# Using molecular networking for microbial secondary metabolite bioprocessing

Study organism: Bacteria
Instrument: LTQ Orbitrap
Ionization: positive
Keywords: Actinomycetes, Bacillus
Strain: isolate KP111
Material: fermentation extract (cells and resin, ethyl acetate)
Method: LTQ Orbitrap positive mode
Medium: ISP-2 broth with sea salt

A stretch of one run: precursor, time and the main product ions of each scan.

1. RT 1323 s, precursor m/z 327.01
98.9843 (9) 153.0695 (2) 174.9922 (30) 199.0135 (1) 204.2413 (6) 228.0937 (2) 229.1014 (3) 233.0362 (14) 234.0396 (2) 236.0892 (1) 251.0001 (100) 251.0462 (4) 251.8772 (1) 264.1035 (1) 273.8178 (8) 284.0775 (2) 309.0674 (2)

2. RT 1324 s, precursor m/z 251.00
61.0695 (2) 69.9107 (3) 98.9843 (70) 125.9040 (3) 161.2072 (4) 174.9921 (100) 189.9384 (3) 204.1604 (3) 204.2442 (24) 213.1846 (3) 228.1581 (3) 236.0890 (3) 248.0730 (3)

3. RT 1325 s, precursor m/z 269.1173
68.0656 (1) 71.1025 (1) 96.8659 (1) 97.1041 (1) 105.0335 (100) 139.8645 (1) 158.1368 (1) 161.0596 (3) 162.0633 (3) 175.9364 (1) 184.1989 (1) 199.0006 (2) 199.0212 (2) 202.9090 (2) 204.1593 (2) 204.2435 (10) 236.0889 (4) 246.0980 (3) 251.2005 (10) 251.8855 (2) 255.0631 (2) 264.1041 (2) 265.8176 (2)

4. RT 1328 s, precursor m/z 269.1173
72.9252 (2) 73.9751 (1) 93.8894 (2) 93.9340 (1) 105.0336 (100) 105.0803 (2) 108.1373 (2) 161.0596 (4) 161.2086 (2) 162.0632 (5) 172.9697 (1) 174.0263 (2) 199.0221 (2) 200.1597 (2) 203.0413 (1) 204.1595 (2) 204.2434 (13) 236.0883 (4) 251.2003 (5) 251.8874 (4) 262.8604 (2) 264.1041 (3)

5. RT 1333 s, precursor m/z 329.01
80.0583 (1) 98.9844 (13) 112.9755 (1) 128.9722 (1) 143.1813 (1) 174.9923 (37) 176.9892 (15) 190.0591 (1) 199.0260 (1) 204.1595 (2) 204.2434 (10) 233.0166 (1) 251.0002 (51) 252.0036 (6) 252.9973 (100) 263.1144 (1) 265.7584 (1) 271.3226 (1) 271.8627 (2) 271.9701 (2) 271.9887 (1) 272.1307 (1) 272.2884 (2) 272.3109 (2) 272.3358 (1) 272.7762 (2) 273.8182 (3) 284.0783 (2)

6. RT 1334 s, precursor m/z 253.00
57.0585 (6) 63.9137 (4) 83.0236 (5) 85.0015 (6) 90.9796 (5) 98.9843 (100) 105.0705 (5) 105.9470 (5) 108.8831 (6) 111.9490 (6) 130.9772 (5) 149.9674 (5) 161.2076 (9) 167.0147 (6) 174.9922 (75) 176.9892 (66) 187.2048 (5) 199.0220 (9) 204.2439 (43) 215.0949 (5) 232.1406 (5) 248.2621 (5)

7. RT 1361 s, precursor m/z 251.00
55.0625 (3) 63.0435 (3) 71.0827 (3) 89.0668 (3) 98.9843 (73) 118.0239 (3) 132.9137 (2) 137.1665 (3) 174.9922 (100) 199.0027 (4) 204.1611 (5) 204.2455 (24) 220.7915 (3)

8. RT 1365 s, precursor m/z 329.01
89.0327 (1) 95.1047 (1) 98.9842 (12) 161.1913 (1) 162.1199 (1) 174.9921 (31) 176.9891 (15) 204.1609 (2) 204.2453 (10) 209.0961 (40) 228.8840 (1) 236.8113 (1) 250.8595 (1) 251.0001 (55) 251.8642 (2) 251.8941 (1) 252.0030 (8) 252.9971 (100) 264.1025 (1) 265.7844 (2) 273.8177 (13) 284.0782 (2) 289.7079 (1) 316.1685 (1)

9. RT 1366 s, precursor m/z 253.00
98.9843 (100) 100.9632 (4) 121.8842 (5) 161.1925 (6) 174.9922 (61) 175.2111 (5) 176.9892 (61) 184.9577 (6) 198.7826 (5) 199.0065 (8) 202.1328 (6) 204.1627 (9) 204.2466 (36) 208.1546 (5) 247.2189 (5)

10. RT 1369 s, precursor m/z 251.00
55.0805 (3) 84.0687 (3) 92.0306 (3) 92.9380 (2) 96.0762 (3) 98.9843 (73) 113.0660 (2) 156.0521 (2) 174.9922 (100) 189.1784 (3) 191.8197 (3) 204.1611 (4) 204.2460 (21) 213.2088 (3) 227.9156 (3) 238.8414 (3)

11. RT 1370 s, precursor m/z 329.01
98.9844 (5) 174.9922 (13) 176.9892 (5) 204.2475 (4) 209.0961 (100) 209.2288 (1) 251.0001 (20) 252.0033 (2) 252.9971 (40) 273.8181 (5)

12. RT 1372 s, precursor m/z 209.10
50.0244 (2) 50.9289 (2) 73.9305 (2) 77.0003 (2) 79.8901 (2) 86.1056 (2) 90.9703 (2) 103.0545 (6) 105.0335 (6) 122.1147 (2) 124.8762 (2) 131.0492 (100) 160.9583 (2) 161.2007 (3) 181.1009 (18) 187.2123 (2) 190.7761 (2) 191.0853 (18) 198.9928 (2) 198.9976 (1) 199.0151 (2) 204.1617 (3) 204.2463 (14)

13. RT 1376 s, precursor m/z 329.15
98.9842 (6) 174.9920 (17) 176.9890 (8) 204.1605 (1) 204.2435 (5) 209.0959 (100) 250.9998 (23) 251.8754 (1) 252.0043 (2) 252.9969 (54) 273.8179 (6) 284.0783 (1)

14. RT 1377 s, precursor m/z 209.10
62.9700 (4) 69.0252 (4) 69.8910 (4) 94.9518 (4) 103.0543 (6) 105.0332 (5) 131.0493 (100) 144.0090 (5) 159.1790 (5) 161.1373 (4) 161.1978 (4) 181.1009 (21) 191.0854 (21) 199.0066 (5) 204.1606 (7) 204.2456 (34) 205.2491 (5)

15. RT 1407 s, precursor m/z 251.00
73.9151 (3) 76.0502 (3) 85.9987 (3) 96.0300 (3) 98.9842 (81) 123.1563 (3) 131.8943 (3) 174.9921 (100) 184.0108 (3) 199.0139 (5) 204.1617 (5) 204.2454 (27) 205.0255 (4) 227.7832 (3) 232.2581 (3) 241.1669 (4)

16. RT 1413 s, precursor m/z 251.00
80.0772 (3) 84.1033 (3) 91.8626 (2) 98.9843 (70) 106.0475 (3) 108.1094 (3) 112.9465 (3) 136.8857 (3) 173.9935 (3) 174.9922 (100) 199.0208 (3) 204.1626 (4) 204.2457 (23) 217.8974 (2) 219.9838 (3) 244.2197 (3)

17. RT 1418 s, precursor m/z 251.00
64.0065 (3) 67.9728 (2) 83.9970 (3) 98.9844 (67) 115.9841 (3) 151.0580 (3) 161.2070 (4) 168.9613 (3) 174.9923 (100) 191.0729 (3) 191.1493 (2) 196.1164 (3) 199.0206 (3) 204.1624 (5) 204.2457 (24) 210.0166 (3) 219.7991 (3) 241.0258 (3)

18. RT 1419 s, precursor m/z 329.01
94.0727 (1) 98.9843 (13) 121.9276 (1) 144.0810 (2) 161.2068 (2) 174.9922 (30) 176.9891 (16) 204.1611 (1) 204.2457 (11) 223.7759 (1) 251.0002 (52) 251.8856 (3) 252.0031 (6) 252.9972 (100) 254.7313 (1) 258.2924 (1) 261.1731 (1) 265.7194 (2) 271.9361 (1) 272.0360 (2) 272.1475 (2) 272.2596 (2) 272.3120 (2) 272.7467 (1) 272.7902 (1) 273.0527 (2) 273.8182 (3) 284.0775 (2)

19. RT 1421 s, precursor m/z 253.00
62.9246 (5) 65.0193 (5) 67.9500 (5) 77.9088 (6) 79.8956 (5) 85.9487 (6) 88.0230 (7) 95.8955 (5) 98.0928 (5) 98.9844 (100) 113.8685 (5) 157.1496 (6) 174.9922 (68) 176.9892 (67) 178.1649 (6) 199.0119 (6) 199.0770 (6) 204.1611 (7) 204.2457 (45) 224.0396 (6)

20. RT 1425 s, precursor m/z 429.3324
165.1024 (2) 183.1124 (1) 201.1232 (30) 204.1614 (1) 204.2471 (6) 219.1336 (12) 265.7013 (1) 273.8179 (8) 284.0781 (1) 329.3160 (9) 397.3049 (1) 410.9597 (1) 411.3210 (100) 411.6835 (1) 412.3277 (1)

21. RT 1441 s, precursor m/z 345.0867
109.0321 (2) 128.9362 (2) 130.1728 (2) 133.8447 (2) 147.0109 (2) 161.2051 (4) 181.9875 (3) 199.0172 (4) 204.1626 (4) 204.2477 (18) 208.9150 (2) 211.0607 (2) 251.8824 (3) 265.7349 (2) 271.7373 (3) 271.9240 (3) 271.9601 (3) 272.0265 (2) 272.1485 (4) 272.2036 (3) 272.2913 (5) 272.3277 (4) 273.8179 (5) 284.0782 (5) 327.0768 (9) 328.9900 (4) 342.8684 (2) 345.0869 (100)

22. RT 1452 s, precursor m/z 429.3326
154.0865 (1) 165.1024 (2) 183.1128 (1) 184.0974 (1) 201.1236 (34) 204.2482 (5) 219.1341 (13) 251.8821 (1) 273.8187 (6) 284.0780 (1) 309.2791 (14) 310.2820 (4) 329.3165 (9) 411.3217 (100) 411.6829 (1)

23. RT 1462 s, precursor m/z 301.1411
74.9383 (2) 110.0502 (2) 111.9509 (2) 153.8665 (2) 161.2087 (3) 175.0889 (2) 199.0237 (3) 199.0394 (3) 204.1585 (4) 204.2434 (18) 205.8945 (3) 212.9561 (2) 218.9211 (2) 242.1859 (2) 245.0783 (100) 246.0819 (4) 251.8884 (4) 265.7709 (3) 273.8180 (25) 283.2417 (2) 284.0778 (5) 286.1042 (4) 301.1419 (3)

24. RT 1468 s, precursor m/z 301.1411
78.9623 (6) 79.1039 (7) 81.9165 (6) 86.1122 (6) 130.8373 (5) 135.0878 (6) 157.9766 (6) 161.1997 (7) 162.0394 (6) 194.0581 (5) 199.0119 (7) 204.1576 (7) 204.2413 (48) 217.9561 (6) 223.9203 (5) 245.0778 (100) 246.2821 (6) 251.8760 (10) 265.7749 (6) 273.8174 (66) 284.0774 (11) 284.0992 (6)

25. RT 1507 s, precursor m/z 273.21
121.1011 (3) 139.1117 (5) 149.0961 (4) 167.1066 (2) 171.1378 (1) 185.1171 (11) 199.1326 (1) 203.1275 (32) 204.2405 (2) 217.1432 (57) 241.1793 (1) 259.1899 (100)

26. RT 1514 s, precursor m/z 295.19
88.0529 (3) 133.0040 (3) 133.0646 (10) 147.0440 (32) 161.1915 (3) 169.1415 (3) 171.0442 (8) 182.0839 (4) 189.0543 (100) 189.0908 (10) 190.0575 (10) 204.1584 (4) 204.2418 (25) 235.1113 (5) 251.9070 (6) 261.2188 (4) 273.8177 (31) 277.2163 (8) 280.2112 (3) 284.0777 (8)

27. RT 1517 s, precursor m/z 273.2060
121.1011 (2) 139.1116 (5) 149.0959 (4) 167.1064 (2) 171.1378 (1) 185.1169 (11) 203.1273 (31) 204.2380 (2) 217.1430 (56) 241.1797 (2) 259.1897 (100)

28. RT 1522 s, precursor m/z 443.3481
165.1023 (2) 183.1128 (2) 184.0973 (1) 201.1234 (32) 204.2407 (4) 219.1339 (13) 273.8180 (5) 284.0782 (1) 343.3321 (10) 425.3372 (100) 425.7166 (1)

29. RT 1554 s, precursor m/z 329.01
81.9325 (1) 98.9844 (12) 101.1131 (1) 105.0655 (1) 115.8953 (1) 163.8223 (1) 174.9924 (35) 176.9892 (16) 192.8417 (1) 198.8758 (1) 199.0397 (2) 199.0694 (2) 204.2357 (13) 212.8840 (1) 251.0003 (53) 251.9098 (3) 252.0037 (7) 252.9973 (100) 261.0089 (1) 264.1036 (2) 265.8995 (1) 268.8295 (2) 273.8179 (16) 284.0786 (4) 286.0653 (1) 309.1150 (1)

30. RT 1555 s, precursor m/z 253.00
62.9780 (6) 85.9441 (6) 97.8972 (6) 98.9844 (100) 116.1028 (7) 154.9594 (6) 166.1977 (6) 174.9922 (77) 176.9892 (57) 199.0398 (8) 204.1544 (7) 204.2396 (47) 213.1434 (7)
